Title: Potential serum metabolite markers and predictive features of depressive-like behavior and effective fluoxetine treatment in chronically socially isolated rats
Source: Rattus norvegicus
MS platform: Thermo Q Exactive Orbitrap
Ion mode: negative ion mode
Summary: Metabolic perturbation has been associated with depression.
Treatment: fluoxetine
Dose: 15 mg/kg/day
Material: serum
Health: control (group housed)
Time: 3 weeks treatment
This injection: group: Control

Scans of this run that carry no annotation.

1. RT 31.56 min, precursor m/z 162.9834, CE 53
# m/z;abundance
89.2470;999
79.4834;960
65.7398;765
65.0582;882
51.1735;830

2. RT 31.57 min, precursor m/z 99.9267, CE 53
# m/z;abundance
99.9263;556
94.4288;597
91.9749;999
87.1529;513
76.8147;541
68.4656;470

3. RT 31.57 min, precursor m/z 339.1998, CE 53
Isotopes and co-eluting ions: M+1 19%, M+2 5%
# m/z;abundance
292.3657;477
188.8694;457
119.0505;421
91.9747;999

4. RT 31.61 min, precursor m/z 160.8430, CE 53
# m/z;abundance
160.8434;999
116.9295;501
110.1084;417
83.8666;402
65.0431;358

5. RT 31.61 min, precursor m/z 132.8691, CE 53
# m/z;abundance
132.8693;999
69.8527;241
67.5887;237

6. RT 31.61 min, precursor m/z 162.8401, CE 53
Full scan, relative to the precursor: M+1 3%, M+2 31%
# m/z;abundance
162.8407;999
96.7453;395
62.4392;366

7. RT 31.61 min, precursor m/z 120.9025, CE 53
# m/z;abundance
95.3011;944
93.4524;966
77.5962;999
70.8474;954

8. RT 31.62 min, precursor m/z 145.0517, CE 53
# m/z;abundance
118.3098;999
95.3420;934
65.0520;825
60.2000;695
59.1845;728
53.1129;750
52.7879;936
52.3334;683
50.1967;692

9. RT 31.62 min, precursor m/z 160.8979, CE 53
# m/z;abundance
158.1777;761
91.9510;999
68.9943;741

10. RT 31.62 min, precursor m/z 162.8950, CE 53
# m/z;abundance
154.8593;948
112.4362;902
104.3716;999
83.2149;782
53.7226;821

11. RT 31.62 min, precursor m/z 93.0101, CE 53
# m/z;abundance
93.0101;999
84.4854;573
65.0142;597

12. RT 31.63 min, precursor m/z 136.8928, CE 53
# m/z;abundance
136.8929;999
132.9946;736
124.9412;689
110.0035;811
93.0352;806

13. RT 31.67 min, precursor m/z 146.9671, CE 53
# m/z;abundance
140.0442;33
119.1613;31
99.1125;35
61.9883;999

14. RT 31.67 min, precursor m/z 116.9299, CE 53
# m/z;abundance
116.9300;626
112.5610;168
103.2111;152
99.9266;999
97.3820;157
51.3610;140

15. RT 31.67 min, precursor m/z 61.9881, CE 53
# m/z;abundance
61.9883;999

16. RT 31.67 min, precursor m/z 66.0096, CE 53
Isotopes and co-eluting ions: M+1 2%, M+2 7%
# m/z;abundance
66.0098;999
55.8074;50

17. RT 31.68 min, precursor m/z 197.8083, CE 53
# m/z;abundance
162.8406;999
136.8277;781
58.9888;582

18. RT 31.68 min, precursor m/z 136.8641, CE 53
# m/z;abundance
123.4500;999
112.7213;757
77.7080;836
66.8638;741
62.8753;915
56.7368;659
54.6000;760

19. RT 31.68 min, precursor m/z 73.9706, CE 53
# m/z;abundance
65.0346;999
64.5720;913

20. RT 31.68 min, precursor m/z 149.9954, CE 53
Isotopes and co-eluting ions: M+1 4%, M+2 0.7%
# m/z;abundance
147.6434;999
134.7213;831
117.7326;778
114.2196;883
103.9175;830
70.0704;794
67.2549;853
59.9711;819
54.1446;700
53.2817;710

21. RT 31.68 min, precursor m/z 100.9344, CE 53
# m/z;abundance
96.5369;833
67.5422;999
66.8335;781
62.1173;783
52.0157;830

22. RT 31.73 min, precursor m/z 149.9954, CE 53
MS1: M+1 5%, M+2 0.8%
# m/z;abundance
149.9956;999
147.7247;460
141.9024;504
122.8286;465
92.5516;474
70.8672;384
63.2907;482
54.3364;368

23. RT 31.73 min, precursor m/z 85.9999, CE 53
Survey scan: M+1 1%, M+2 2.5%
# m/z;abundance
86.0001;999
81.2673;189
79.1319;187
73.9165;203
73.2838;182
62.5719;178
61.4738;207

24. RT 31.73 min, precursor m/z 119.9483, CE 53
# m/z;abundance
82.2555;42
70.7757;41
61.9883;999
51.5015;33

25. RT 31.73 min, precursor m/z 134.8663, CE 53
# m/z;abundance
134.8667;999
99.9269;502
71.1777;327
63.1544;299
59.8112;281

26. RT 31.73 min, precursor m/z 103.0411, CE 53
# m/z;abundance
86.4488;748
73.3803;775
60.2025;999
51.9953;676

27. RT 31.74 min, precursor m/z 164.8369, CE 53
# m/z;abundance
102.1706;917
89.4765;959
59.0831;999
52.6972;841
50.5648;842

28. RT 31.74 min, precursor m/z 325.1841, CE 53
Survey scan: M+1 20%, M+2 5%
# m/z;abundance
325.1833;999
183.0131;748
119.0514;700
91.9731;306
79.9577;375

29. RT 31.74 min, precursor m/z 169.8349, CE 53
# m/z;abundance
149.9423;519
134.8664;999
68.0236;536
65.0586;459

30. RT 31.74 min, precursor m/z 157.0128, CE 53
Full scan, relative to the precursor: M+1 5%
# m/z;abundance
91.9743;999
65.3387;559
61.5042;535
51.4855;461

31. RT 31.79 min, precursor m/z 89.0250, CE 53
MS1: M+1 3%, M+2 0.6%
# m/z;abundance
89.0250;999
87.0094;16
71.0139;38

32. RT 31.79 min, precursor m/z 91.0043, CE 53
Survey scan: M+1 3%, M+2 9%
# m/z;abundance
67.0356;899
56.8098;999
52.6235;934

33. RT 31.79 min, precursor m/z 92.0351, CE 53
# m/z;abundance
92.0353;999
87.7982;325
57.3266;210
53.7397;352
51.5961;234

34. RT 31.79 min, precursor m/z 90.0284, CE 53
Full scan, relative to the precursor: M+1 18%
# m/z;abundance
90.0286;999
68.9376;256
63.9710;226
60.9838;242

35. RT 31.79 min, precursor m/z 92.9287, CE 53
# m/z;abundance
92.9286;999
75.9518;454
65.0147;835

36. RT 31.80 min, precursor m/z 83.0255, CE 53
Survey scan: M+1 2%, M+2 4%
# m/z;abundance
83.0256;999
72.7614;226
70.6067;266
68.5318;216
61.1573;319
51.2609;255

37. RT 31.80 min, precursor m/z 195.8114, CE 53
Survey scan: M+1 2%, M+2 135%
# m/z;abundance
195.8141;336
178.0715;306
160.8433;999
145.1694;346

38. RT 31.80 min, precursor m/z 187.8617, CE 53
# m/z;abundance
88.1606;974
85.1470;892
75.2368;803
73.9578;999
70.9531;821
70.5506;880
63.2961;859
62.6099;931
62.1953;774

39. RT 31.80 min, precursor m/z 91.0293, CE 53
# m/z;abundance
78.5625;928
68.9884;999
55.6729;800

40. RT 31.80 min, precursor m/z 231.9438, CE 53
# m/z;abundance
212.2073;848
208.1786;757
195.7690;725
180.1682;716
143.1427;778
94.8580;698
91.9741;999
59.0714;795

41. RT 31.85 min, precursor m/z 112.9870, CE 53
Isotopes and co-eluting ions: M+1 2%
# m/z;abundance
108.0195;133
87.5758;98
86.3012;103
68.9958;999
67.3162;106
55.0572;90
51.8725;84
50.2424;99

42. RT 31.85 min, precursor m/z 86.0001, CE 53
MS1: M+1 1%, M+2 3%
# m/z;abundance
58.7945;999
53.1496;865

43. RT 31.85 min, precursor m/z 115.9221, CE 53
# m/z;abundance
108.5226;999
84.0959;908
81.7273;992
77.3247;961
52.0238;867

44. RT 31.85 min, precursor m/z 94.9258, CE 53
# m/z;abundance
91.9745;999
90.6866;731
72.3400;685
54.6511;590

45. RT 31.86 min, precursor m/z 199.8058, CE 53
# m/z;abundance
197.4755;999
133.4640;754
118.4973;876
93.3729;757
70.2453;701
61.2647;720
51.5241;652

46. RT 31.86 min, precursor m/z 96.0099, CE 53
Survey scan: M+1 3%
# m/z;abundance
96.0099;703
78.5780;688
54.5347;474
50.0032;999

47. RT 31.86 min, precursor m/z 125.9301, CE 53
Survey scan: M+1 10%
# m/z;abundance
125.9306;999
115.9169;776
115.0593;964
115.0219;968
52.9019;702

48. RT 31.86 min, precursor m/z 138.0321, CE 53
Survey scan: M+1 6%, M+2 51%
# m/z;abundance
128.5515;656
119.7654;999
118.2322;719
110.0283;657
102.2424;642
65.8435;615

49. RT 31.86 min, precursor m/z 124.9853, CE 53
# m/z;abundance
118.2234;796
117.0559;999
108.2070;919
107.8544;882
105.4690;807
102.7779;812
98.1869;899
76.4419;985
74.4397;787
61.9882;867
58.0929;851

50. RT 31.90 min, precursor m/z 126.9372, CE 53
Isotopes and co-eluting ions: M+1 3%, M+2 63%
# m/z;abundance
125.3982;733
125.0806;790
119.1317;815
82.9467;999
59.4328;675
51.4450;640

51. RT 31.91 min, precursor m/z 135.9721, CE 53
# m/z;abundance
128.7313;854
122.3976;941
117.7091;880
94.6043;851
71.4234;999
63.0307;784
61.6836;719

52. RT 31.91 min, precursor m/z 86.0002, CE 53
# m/z;abundance
86.0001;999
74.0032;242
61.0882;200
60.0554;228

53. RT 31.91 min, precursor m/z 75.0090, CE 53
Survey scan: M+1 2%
# m/z;abundance
75.0090;999
50.9844;241

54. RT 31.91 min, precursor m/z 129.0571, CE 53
# m/z;abundance
99.2793;393
84.9436;999
82.8910;350
81.1452;386
74.5823;401
66.6170;350
59.6194;415
52.4902;338

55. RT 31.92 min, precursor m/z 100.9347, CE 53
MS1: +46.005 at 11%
# m/z;abundance
98.0645;874
95.4106;934
87.1523;857
70.4209;884
64.1646;868
57.3936;999

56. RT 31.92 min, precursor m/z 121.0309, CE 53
# m/z;abundance
101.9311;915
88.2756;894
82.3250;999

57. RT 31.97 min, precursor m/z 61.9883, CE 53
# m/z;abundance
61.9883;999

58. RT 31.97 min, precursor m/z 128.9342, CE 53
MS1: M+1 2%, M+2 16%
# m/z;abundance
84.9438;999
65.1037;548
57.7356;497
56.1707;482

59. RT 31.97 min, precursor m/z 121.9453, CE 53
# m/z;abundance
88.2645;122
77.0395;101
70.6349;117
62.8551;84
61.9882;999
55.4304;92

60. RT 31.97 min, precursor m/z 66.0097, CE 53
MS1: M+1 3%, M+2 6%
# m/z;abundance
66.0098;999
62.5560;40
54.0388;48
52.0078;46
